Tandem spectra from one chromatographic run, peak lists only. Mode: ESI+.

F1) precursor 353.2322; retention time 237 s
<pre>
117.0761 [68]
126.0922 [73]
143.0822 [58]
149.0953 [56]
195.1043 [76]
214.1490 [80]
228.2012 [63]
231.0740 [78]
234.1154 [73]
253.1443 [68]
278.9235 [66]
281.0568 [100]
295.1096 [98]
336.2030 [63]
</pre>

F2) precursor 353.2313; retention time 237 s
<pre>
184.1223 [8]
221.1369 [8]
221.9389 [8]
251.0815 [9]
267.9909 [9]
291.1186 [11]
293.1272 [10]
317.1273 [8]
317.1752 [8]
322.0665 [8]
344.7495 [9]
351.1392 [11]
351.1649 [10]
353.2288 [100]
</pre>

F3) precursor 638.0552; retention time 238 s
<pre>
80.0549 [35]
89.0606 [47]
133.0873 [62]
155.1005 [24]
177.1143 [100]
184.0690 [14]
199.1221 [13]
210.1196 [13]
221.1416 [34]
368.1780 [15]
560.1130 [12]
612.2399 [15]
616.3701 [17]
635.7429 [11]
</pre>

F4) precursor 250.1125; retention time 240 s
<pre>
115.0512 [4]
134.0110 [4]
134.0466 [7]
165.0213 [18]
165.0970 [6]
182.0511 [51]
183.0514 [8]
183.8575 [6]
194.0446 [8]
195.0587 [5]
196.9946 [5]
198.1376 [5]
231.0957 [5]
250.1136 [100]
</pre>

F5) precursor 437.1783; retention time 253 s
<pre>
91.0530 [5]
117.0682 [7]
142.0750 [8]
157.1005 [5]
175.1082 [9]
193.1309 [6]
235.1348 [25]
236.1398 [6]
291.1073 [5]
317.1253 [6]
377.1609 [26]
428.2829 [5]
434.2598 [6]
437.1814 [100]
</pre>

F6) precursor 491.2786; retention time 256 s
<pre>
144.1112 [6]
146.1058 [5]
171.1098 [7]
182.1232 [6]
255.2023 [6]
273.2293 [6]
413.3156 [7]
430.3362 [27]
431.2585 [6]
441.3100 [8]
453.9232 [6]
472.3025 [6]
489.2979 [7]
491.2835 [100]
</pre>

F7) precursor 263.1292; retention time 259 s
<pre>
95.0854 [44]
118.0879 [62]
144.9807 [45]
151.0825 [35]
188.9722 [37]
191.0745 [66]
210.0814 [35]
213.9797 [37]
214.2155 [100]
217.0989 [35]
234.1210 [35]
235.1232 [41]
251.0721 [51]
253.1316 [39]
</pre>

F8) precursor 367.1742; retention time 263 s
<pre>
86.0952 [10]
123.1132 [9]
129.0718 [9]
167.1436 [10]
175.1344 [9]
247.1286 [10]
286.0321 [11]
291.1834 [11]
307.1559 [19]
308.0731 [10]
322.2435 [9]
323.1376 [14]
346.1637 [10]
367.1718 [100]
</pre>

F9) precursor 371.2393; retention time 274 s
<pre>
108.0986 [5]
161.9577 [7]
237.1489 [8]
246.9270 [6]
247.9364 [5]
310.1756 [5]
314.1495 [6]
318.1133 [5]
349.1465 [12]
351.3880 [5]
352.1790 [5]
368.2119 [4]
369.1949 [21]
371.2393 [100]
</pre>

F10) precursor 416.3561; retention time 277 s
<pre>
86.0948 [58]
99.0808 [46]
161.0973 [48]
165.0586 [60]
171.0156 [52]
180.0876 [69]
273.2194 [52]
307.2448 [60]
310.2058 [54]
315.1359 [48]
353.3101 [81]
354.1626 [48]
398.3374 [100]
399.3320 [52]
</pre>

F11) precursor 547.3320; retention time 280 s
<pre>
211.1257 [10]
228.0991 [12]
250.1610 [8]
255.1507 [24]
319.1668 [9]
334.1860 [13]
349.2093 [11]
354.9638 [11]
404.2292 [8]
422.2413 [73]
423.2699 [8]
514.2502 [10]
545.3552 [8]
547.3385 [100]
</pre>

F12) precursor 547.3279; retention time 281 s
<pre>
124.0809 [11]
133.0894 [12]
171.0771 [12]
201.1011 [12]
239.1775 [12]
244.1412 [11]
255.1528 [19]
304.1693 [10]
378.1847 [11]
422.2476 [98]
423.2490 [51]
543.6387 [12]
545.3407 [19]
547.3348 [100]
</pre>

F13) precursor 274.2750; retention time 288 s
<pre>
88.0749 [5]
137.1365 [4]
138.9866 [4]
141.1731 [3]
153.0607 [6]
171.1419 [24]
175.1453 [4]
210.1156 [5]
211.1626 [5]
230.2739 [5]
236.0597 [6]
245.0331 [6]
256.2617 [9]
274.2770 [100]
</pre>

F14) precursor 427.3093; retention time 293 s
<pre>
171.1383 [100]
172.1419 [10]
409.2785 [13]
</pre>

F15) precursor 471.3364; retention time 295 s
<pre>
133.0859 [4]
171.1382 [100]
172.1413 [13]
453.3055 [16]
</pre>

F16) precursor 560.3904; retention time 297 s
<pre>
89.0595 [5]
133.0859 [5]
171.1380 [100]
172.1418 [12]
541.3575 [21]
542.3624 [5]
558.3854 [39]
</pre>

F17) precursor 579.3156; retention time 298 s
<pre>
107.0664 [4]
133.0864 [4]
149.1374 [3]
171.1435 [9]
173.0755 [3]
292.2021 [4]
295.1794 [4]
408.2064 [3]
432.0233 [4]
441.1342 [4]
484.2876 [5]
518.0280 [4]
577.3192 [23]
579.3135 [100]
</pre>

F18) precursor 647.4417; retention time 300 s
<pre>
89.0596 [5]
171.1384 [100]
172.1427 [11]
629.4111 [12]
647.4388 [16]
</pre>

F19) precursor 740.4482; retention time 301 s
<pre>
89.0566 [2]
171.1373 [3]
595.3296 [4]
737.5035 [2]
738.8289 [2]
740.4474 [100]
</pre>

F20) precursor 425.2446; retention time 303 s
<pre>
89.0610 [7]
127.1104 [6]
133.0837 [17]
145.0994 [5]
171.1385 [97]
177.1109 [6]
225.0089 [7]
251.1457 [6]
268.1428 [5]
303.1594 [8]
363.1819 [10]
422.3221 [5]
423.1987 [14]
425.2404 [100]
</pre>

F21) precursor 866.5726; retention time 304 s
<pre>
133.0905 [14]
135.0774 [9]
142.9371 [10]
156.1044 [10]
169.0975 [9]
171.1395 [100]
172.1420 [27]
385.1717 [10]
484.2421 [9]
491.2465 [11]
775.4424 [12]
858.8495 [9]
862.9854 [10]
866.5792 [81]
</pre>

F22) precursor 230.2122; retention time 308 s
<pre>
101.0721 [4]
149.0974 [2]
174.0704 [3]
174.1422 [3]
197.1574 [3]
202.1834 [2]
202.2200 [26]
203.2176 [2]
212.2013 [16]
213.2006 [3]
230.2132 [100]
</pre>

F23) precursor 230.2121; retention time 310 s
<pre>
109.1000 [3]
119.0828 [4]
161.1345 [10]
178.9866 [4]
184.2089 [3]
195.1704 [4]
199.1599 [5]
201.9324 [3]
202.2183 [30]
203.2197 [11]
204.0840 [8]
212.2031 [20]
212.2395 [8]
230.2141 [100]
</pre>

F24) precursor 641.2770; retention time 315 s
<pre>
119.0824 [6]
143.0852 [7]
145.1029 [6]
155.0905 [5]
199.1482 [14]
218.1653 [5]
259.1689 [6]
401.1841 [6]
461.2245 [6]
521.2366 [12]
581.2628 [26]
582.2753 [6]
639.3010 [17]
641.2784 [100]
</pre>

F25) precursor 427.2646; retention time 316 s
<pre>
111.1178 [5]
142.0262 [8]
211.2041 [10]
240.0270 [6]
254.2540 [7]
285.2423 [100]
365.2105 [8]
380.1513 [6]
408.2617 [28]
409.3822 [8]
411.6923 [6]
425.2104 [6]
425.2486 [6]
427.2658 [9]
</pre>

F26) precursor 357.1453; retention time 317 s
<pre>
83.0050 [10]
120.0886 [8]
121.1022 [7]
143.0765 [8]
173.1312 [8]
195.1416 [6]
214.9937 [6]
232.1086 [10]
271.1823 [7]
297.2316 [9]
332.1917 [16]
339.2075 [6]
355.2540 [6]
357.1503 [100]
</pre>

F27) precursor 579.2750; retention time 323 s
<pre>
131.0833 [16]
161.1373 [10]
173.1304 [9]
179.1152 [10]
191.0849 [7]
341.2305 [8]
399.2153 [12]
401.2321 [15]
439.2698 [8]
459.2412 [21]
461.2425 [20]
519.2641 [30]
520.2562 [17]
579.2831 [100]
</pre>

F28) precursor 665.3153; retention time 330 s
<pre>
263.8805 [13]
353.1878 [13]
357.1435 [25]
381.3530 [12]
485.2514 [23]
489.2363 [13]
545.2657 [12]
548.2883 [12]
606.2872 [12]
608.3337 [16]
622.0234 [13]
650.2134 [13]
663.3974 [14]
665.3188 [100]
</pre>

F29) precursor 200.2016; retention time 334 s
<pre>
79.0549 [1]
85.1000 [2]
88.0765 [1]
98.9048 [1]
102.0900 [1]
111.0815 [1]
116.1103 [1]
126.8399 [2]
128.0585 [1]
134.9767 [1]
145.0970 [1]
145.1202 [1]
163.1473 [1]
200.2021 [100]
</pre>

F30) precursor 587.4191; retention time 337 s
<pre>
199.1695 [100]
200.1736 [12]
569.3896 [10]
570.3967 [5]
587.4185 [9]
</pre>

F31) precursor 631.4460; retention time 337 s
<pre>
89.0595 [5]
199.1698 [100]
200.1734 [14]
613.4160 [9]
631.4485 [15]
</pre>

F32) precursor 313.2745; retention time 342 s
<pre>
83.0797 [12]
109.0998 [15]
115.9182 [19]
124.9668 [17]
135.1135 [12]
179.1391 [12]
183.1436 [16]
237.0714 [16]
240.2514 [14]
276.2696 [13]
279.1425 [14]
294.2586 [14]
311.1223 [17]
313.2759 [100]
</pre>

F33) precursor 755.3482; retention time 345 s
<pre>
229.1565 [9]
253.1937 [20]
513.2695 [9]
515.2540 [19]
575.2894 [9]
633.3201 [16]
635.3044 [33]
636.3055 [9]
693.3411 [42]
694.3568 [13]
695.3365 [21]
696.3335 [30]
753.3609 [79]
755.3502 [100]
</pre>

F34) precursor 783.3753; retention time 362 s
<pre>
147.1189 [13]
481.2971 [15]
483.2805 [24]
541.3174 [11]
543.2945 [22]
601.3367 [19]
661.3465 [13]
663.3328 [12]
721.3724 [31]
723.3585 [21]
780.3785 [14]
781.3992 [96]
781.5537 [12]
783.3806 [100]
</pre>

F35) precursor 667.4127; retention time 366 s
<pre>
89.0600 [19]
133.0880 [100]
144.0786 [22]
177.1131 [28]
188.1017 [18]
232.1290 [24]
247.2074 [22]
291.2309 [19]
451.2079 [21]
551.9987 [27]
609.3217 [20]
659.7546 [19]
665.7590 [37]
667.4072 [54]
</pre>

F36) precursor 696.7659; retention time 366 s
<pre>
87.0438 [16]
89.0610 [32]
133.0841 [39]
166.0893 [19]
255.2087 [19]
397.2371 [25]
457.2562 [21]
517.2817 [17]
577.3059 [42]
637.3184 [100]
638.3236 [25]
694.7770 [36]
695.1099 [22]
696.7660 [27]
</pre>

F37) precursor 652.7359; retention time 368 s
<pre>
87.0428 [27]
89.0579 [33]
124.0816 [20]
133.0857 [100]
144.0792 [21]
177.1137 [55]
188.1070 [23]
221.1386 [32]
232.1310 [29]
247.2040 [31]
451.2309 [29]
645.4055 [24]
650.7460 [46]
652.7344 [68]
</pre>

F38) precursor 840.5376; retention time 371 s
<pre>
89.0589 [1]
133.0858 [2]
227.2002 [4]
228.2070 [2]
229.2085 [2]
639.3551 [3]
836.5865 [2]
837.5010 [12]
837.5921 [1]
838.0032 [8]
838.5044 [6]
839.0172 [2]
840.5380 [100]
</pre>

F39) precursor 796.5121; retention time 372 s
<pre>
89.0588 [2]
133.0856 [1]
177.1123 [2]
227.2004 [3]
228.2066 [2]
595.3314 [3]
792.5579 [2]
793.4792 [10]
793.9788 [8]
794.4796 [4]
794.9832 [2]
796.5125 [100]
</pre>

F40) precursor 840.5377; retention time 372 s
<pre>
133.0853 [1]
227.2014 [4]
228.2052 [2]
639.3591 [2]
836.5773 [2]
837.5068 [3]
837.5968 [1]
838.0048 [4]
838.5027 [3]
840.5381 [100]
</pre>

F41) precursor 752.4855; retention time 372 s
<pre>
89.0596 [3]
133.0851 [3]
177.1121 [2]
227.2012 [2]
228.2055 [1]
551.3027 [3]
749.4501 [11]
749.9521 [11]
750.4528 [5]
750.9577 [2]
752.4854 [100]
</pre>

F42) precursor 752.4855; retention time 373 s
<pre>
227.2016 [3]
228.2033 [2]
551.3038 [3]
749.4448 [2]
749.9538 [3]
750.4506 [1]
752.4862 [100]
</pre>

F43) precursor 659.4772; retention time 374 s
<pre>
89.0593 [6]
133.0858 [6]
227.2014 [100]
228.2047 [15]
641.4478 [9]
659.4774 [16]
</pre>

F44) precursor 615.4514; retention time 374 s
<pre>
89.0595 [5]
133.0858 [5]
227.2012 [100]
228.2044 [15]
597.4208 [17]
598.4236 [6]
615.4515 [18]
</pre>

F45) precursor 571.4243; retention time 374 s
<pre>
133.0854 [5]
227.2012 [100]
228.2047 [16]
553.3958 [14]
554.3972 [4]
571.4247 [8]
</pre>

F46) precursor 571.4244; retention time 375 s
<pre>
133.0859 [4]
227.2009 [100]
228.2042 [15]
553.3950 [20]
554.3973 [6]
571.4240 [12]
</pre>

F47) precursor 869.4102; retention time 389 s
<pre>
133.0852 [9]
133.1035 [9]
168.0920 [8]
307.2448 [14]
569.3066 [9]
570.3030 [10]
689.3527 [10]
749.3527 [16]
807.4115 [13]
809.4019 [43]
810.3885 [18]
866.4838 [11]
867.4312 [30]
869.4193 [100]
</pre>

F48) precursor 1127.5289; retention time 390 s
<pre>
173.1377 [7]
251.1784 [6]
445.3105 [6]
767.3894 [7]
887.4398 [19]
888.4626 [7]
947.4634 [7]
1005.5065 [7]
1007.4788 [13]
1067.5127 [21]
1068.5304 [8]
1124.5469 [9]
1125.5454 [29]
1127.5370 [100]
</pre>

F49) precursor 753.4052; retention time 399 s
<pre>
93.0684 [10]
133.0874 [9]
307.2587 [12]
325.2776 [20]
513.3168 [15]
573.3371 [22]
633.3572 [18]
693.3878 [32]
694.3860 [16]
749.4780 [23]
750.4715 [18]
751.4242 [27]
751.5353 [12]
753.4041 [100]
</pre>

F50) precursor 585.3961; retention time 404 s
<pre>
89.0569 [3]
121.0996 [5]
203.1802 [4]
227.2003 [5]
228.2054 [4]
308.2753 [3]
402.2716 [7]
406.3079 [3]
462.2948 [5]
522.3099 [8]
582.3339 [26]
582.9229 [3]
583.3364 [13]
585.3948 [100]
</pre>

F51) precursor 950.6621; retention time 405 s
<pre>
89.0590 [9]
133.0857 [7]
177.1113 [6]
255.2338 [100]
256.2333 [13]
895.4562 [5]
950.6601 [30]
</pre>

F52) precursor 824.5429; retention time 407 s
<pre>
255.2314 [3]
256.2369 [2]
257.2390 [1]
595.3295 [2]
820.5867 [2]
821.5912 [1]
824.5425 [100]
</pre>

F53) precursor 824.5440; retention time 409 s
<pre>
255.2314 [3]
256.2352 [2]
257.2412 [1]
595.3371 [2]
820.5828 [2]
824.5427 [100]
</pre>

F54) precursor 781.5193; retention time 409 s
<pre>
779.5136 [100]
781.5202 [11]
</pre>

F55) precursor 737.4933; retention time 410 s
<pre>
735.4874 [100]
737.4940 [11]
</pre>

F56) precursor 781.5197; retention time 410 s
<pre>
779.5140 [100]
781.5196 [11]
</pre>

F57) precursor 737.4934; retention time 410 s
<pre>
735.4871 [100]
737.4937 [10]
</pre>

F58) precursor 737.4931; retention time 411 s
<pre>
735.4877 [100]
737.4939 [10]
</pre>

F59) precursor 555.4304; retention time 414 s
<pre>
255.2323 [100]
256.2354 [17]
537.3990 [15]
538.4037 [5]
555.4310 [6]
</pre>

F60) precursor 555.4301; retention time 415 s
<pre>
255.2324 [100]
256.2355 [17]
537.4003 [18]
538.4051 [6]
555.4291 [8]
</pre>

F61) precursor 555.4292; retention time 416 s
<pre>
255.2324 [100]
256.2355 [18]
537.4004 [14]
538.4005 [5]
555.4276 [8]
</pre>

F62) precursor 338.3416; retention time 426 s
<pre>
76.0788 [10]
83.0898 [10]
114.0912 [14]
123.1064 [8]
140.1166 [10]
142.1252 [9]
163.1498 [12]
191.1735 [9]
226.2092 [17]
321.3125 [23]
322.3111 [11]
336.2233 [8]
336.2862 [9]
338.3436 [100]
</pre>

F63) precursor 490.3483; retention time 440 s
<pre>
89.0588 [11]
133.0849 [9]
177.1089 [4]
239.2346 [7]
281.2599 [5]
283.2639 [100]
284.2663 [11]
487.3062 [4]
488.2546 [6]
488.2953 [11]
488.7924 [9]
</pre>

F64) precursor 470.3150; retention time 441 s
<pre>
83.0872 [7]
97.0602 [7]
109.1012 [6]
166.0921 [9]
188.0922 [8]
210.1161 [16]
259.3101 [7]
283.2648 [100]
284.2672 [33]
351.2047 [9]
352.2224 [8]
458.7660 [7]
468.3075 [8]
470.3205 [39]
</pre>

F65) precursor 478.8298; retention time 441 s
<pre>
89.0592 [12]
133.0874 [11]
239.2411 [7]
283.2638 [100]
284.2676 [8]
443.3520 [5]
</pre>

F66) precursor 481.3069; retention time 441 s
<pre>
89.0590 [9]
133.0856 [7]
177.1137 [8]
232.1259 [2]
283.2633 [50]
284.2664 [11]
479.3341 [5]
481.3083 [100]
</pre>

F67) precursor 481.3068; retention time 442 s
<pre>
89.0617 [2]
117.0919 [1]
131.0695 [2]
155.0952 [1]
177.1148 [3]
188.1080 [1]
225.1267 [1]
239.2375 [1]
248.8830 [1]
283.2649 [18]
284.2701 [5]
470.3109 [1]
479.3375 [5]
481.3091 [100]
</pre>

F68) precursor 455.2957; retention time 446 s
<pre>
89.0580 [4]
98.9826 [6]
143.1089 [6]
155.0353 [7]
177.1612 [4]
201.1661 [4]
206.9271 [5]
209.9795 [5]
283.2626 [5]
285.7954 [6]
398.3526 [7]
420.3127 [6]
453.3298 [6]
455.2985 [100]
</pre>

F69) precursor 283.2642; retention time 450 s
<pre>
81.0690 [4]
85.0974 [1]
89.0596 [2]
107.0883 [2]
130.1244 [3]
172.1659 [1]
210.8979 [1]
216.0773 [3]
283.2649 [100]
</pre>

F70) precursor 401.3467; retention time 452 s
<pre>
111.0785 [15]
137.0592 [100]
137.1328 [8]
149.0582 [9]
163.0743 [19]
172.1623 [8]
177.0915 [18]
189.1621 [10]
191.0814 [8]
193.1170 [9]
251.2773 [10]
371.3185 [10]
373.1025 [8]
399.2685 [6]
</pre>

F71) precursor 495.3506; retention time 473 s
<pre>
89.0592 [18]
107.0723 [5]
133.0857 [25]
177.1140 [15]
311.2946 [100]
312.2932 [14]
</pre>

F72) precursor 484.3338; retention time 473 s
<pre>
81.0671 [13]
89.0584 [9]
117.0926 [7]
133.0844 [10]
136.0903 [8]
144.0819 [15]
196.1270 [9]
254.1463 [8]
267.2717 [15]
311.2950 [100]
312.2984 [33]
313.2995 [15]
466.3947 [8]
481.3435 [8]
</pre>

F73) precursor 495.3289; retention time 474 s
<pre>
87.0452 [7]
89.0588 [22]
111.9151 [5]
133.0875 [24]
171.1403 [4]
177.1146 [9]
221.1353 [6]
267.2701 [6]
311.2945 [88]
312.2990 [8]
313.3012 [6]
423.7851 [4]
495.3236 [100]
</pre>

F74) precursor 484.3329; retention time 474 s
<pre>
87.0483 [4]
89.0587 [11]
97.1027 [8]
133.0835 [5]
173.1554 [4]
297.2884 [5]
311.2956 [100]
311.3395 [5]
312.2973 [48]
313.3039 [4]
343.7535 [5]
369.2734 [5]
465.3940 [4]
481.3577 [7]
</pre>

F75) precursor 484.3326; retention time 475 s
<pre>
89.0601 [7]
95.0864 [6]
117.0927 [6]
133.0846 [11]
166.0876 [15]
177.1164 [5]
210.1140 [8]
267.2653 [8]
283.1748 [4]
311.2950 [100]
312.2998 [30]
313.2712 [5]
481.3524 [6]
482.3608 [8]
</pre>

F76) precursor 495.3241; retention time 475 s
<pre>
89.0588 [26]
131.0723 [9]
133.0846 [10]
155.1022 [10]
170.1467 [4]
175.0964 [5]
177.1170 [7]
249.2607 [4]
267.2622 [4]
311.2918 [75]
312.2942 [14]
416.2581 [4]
493.5472 [5]
495.3234 [100]
</pre>

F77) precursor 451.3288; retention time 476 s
<pre>
89.0581 [32]
98.9877 [12]
107.0846 [8]
117.0893 [9]
124.0782 [8]
133.0856 [26]
183.1725 [16]
227.2058 [11]
283.3037 [10]
311.2932 [100]
312.2968 [17]
314.1186 [9]
319.3105 [7]
395.2433 [9]
</pre>

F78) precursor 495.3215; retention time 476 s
<pre>
83.0099 [6]
113.1321 [7]
155.1059 [10]
164.1397 [6]
183.1125 [7]
190.1287 [7]
231.2466 [8]
234.9962 [7]
287.2327 [8]
297.2758 [6]
311.2916 [13]
488.3228 [7]
493.5289 [9]
495.3202 [100]
</pre>

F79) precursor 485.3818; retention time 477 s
<pre>
89.0588 [5]
115.1139 [8]
117.0874 [5]
157.1278 [4]
185.1356 [4]
195.2061 [5]
212.1260 [5]
311.2929 [15]
312.2917 [6]
313.3031 [4]
482.3539 [4]
483.3319 [31]
483.3920 [5]
485.3869 [100]
</pre>

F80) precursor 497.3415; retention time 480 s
<pre>
84.0820 [3]
154.0894 [3]
233.1720 [5]
261.2033 [3]
305.2214 [3]
337.2916 [3]
387.3488 [3]
393.2012 [3]
494.3659 [3]
494.4058 [3]
494.5680 [13]
495.5835 [3]
495.8361 [3]
497.3449 [100]
</pre>

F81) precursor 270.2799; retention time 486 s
<pre>
84.0824 [3]
95.0779 [3]
99.1188 [2]
111.1223 [3]
252.2689 [2]
268.2050 [2]
270.2817 [100]
</pre>

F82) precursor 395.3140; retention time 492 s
<pre>
115.0759 [9]
125.0597 [6]
175.1557 [6]
201.1709 [10]
325.2194 [6]
336.2803 [8]
357.1874 [6]
375.1822 [5]
393.1957 [6]
393.3030 [16]
395.3084 [100]
</pre>

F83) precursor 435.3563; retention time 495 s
<pre>
98.9839 [100]
116.9931 [8]
137.1399 [4]
156.9576 [5]
157.1320 [6]
194.9924 [6]
205.1297 [5]
211.9903 [5]
268.1787 [4]
274.1744 [5]
322.2270 [4]
338.2677 [5]
433.2951 [7]
</pre>

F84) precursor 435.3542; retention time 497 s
<pre>
98.9840 [100]
100.1226 [5]
116.9936 [13]
120.8621 [4]
152.0689 [5]
163.1061 [4]
165.0191 [5]
198.9893 [4]
218.1169 [4]
230.0056 [5]
253.1544 [5]
303.2325 [8]
415.3529 [6]
433.3008 [10]
</pre>

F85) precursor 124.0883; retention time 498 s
<pre>
123.0473 [5]
123.0905 [15]
124.0867 [100]
</pre>

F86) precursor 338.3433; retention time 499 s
<pre>
81.0702 [2]
97.0990 [2]
100.0744 [4]
168.8734 [2]
181.1513 [2]
212.1964 [2]
240.2633 [2]
247.2431 [2]
265.2583 [5]
282.2886 [12]
283.2849 [2]
321.3141 [3]
336.2946 [2]
338.3440 [100]
</pre>

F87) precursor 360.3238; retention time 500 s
<pre>
85.1043 [7]
98.0605 [14]
121.1000 [6]
159.1162 [7]
163.1468 [5]
222.1797 [5]
247.0073 [7]
253.9918 [7]
255.1760 [6]
313.7443 [8]
341.2264 [7]
341.3113 [9]
358.3690 [18]
360.3270 [100]
</pre>

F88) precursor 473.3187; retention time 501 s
<pre>
173.0394 [15]
249.0668 [41]
250.0649 [6]
305.1306 [57]
306.1376 [5]
361.1933 [100]
362.1997 [15]
363.2009 [5]
417.2545 [46]
418.2627 [15]
471.3316 [12]
473.3205 [61]
</pre>

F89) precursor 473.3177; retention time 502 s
<pre>
98.9843 [4]
249.0672 [37]
250.0718 [7]
305.1301 [77]
306.1397 [4]
361.1911 [98]
362.1971 [26]
417.2549 [64]
418.2573 [25]
471.3318 [14]
473.3206 [100]
</pre>

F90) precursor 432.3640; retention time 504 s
<pre>
98.9838 [32]
137.0647 [6]
151.0762 [23]
152.0894 [6]
163.1098 [8]
164.0866 [23]
189.0878 [14]
191.1060 [100]
198.0233 [6]
203.1047 [7]
213.0115 [6]
217.1244 [9]
414.3574 [7]
415.3400 [6]
</pre>

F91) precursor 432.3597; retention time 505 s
<pre>
98.9834 [20]
135.0792 [6]
137.0590 [5]
151.0744 [14]
152.0844 [8]
164.0827 [23]
165.0889 [6]
173.0976 [5]
189.0920 [12]
191.1071 [100]
192.1093 [12]
203.1056 [6]
414.3611 [5]
432.3580 [91]
</pre>

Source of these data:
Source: Homo sapiens
Instrument: maXis
Study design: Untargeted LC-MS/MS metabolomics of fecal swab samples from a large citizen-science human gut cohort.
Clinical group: healthy
Material: feces
Extract: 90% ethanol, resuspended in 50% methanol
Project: AmericanGut3K dataset
Accession: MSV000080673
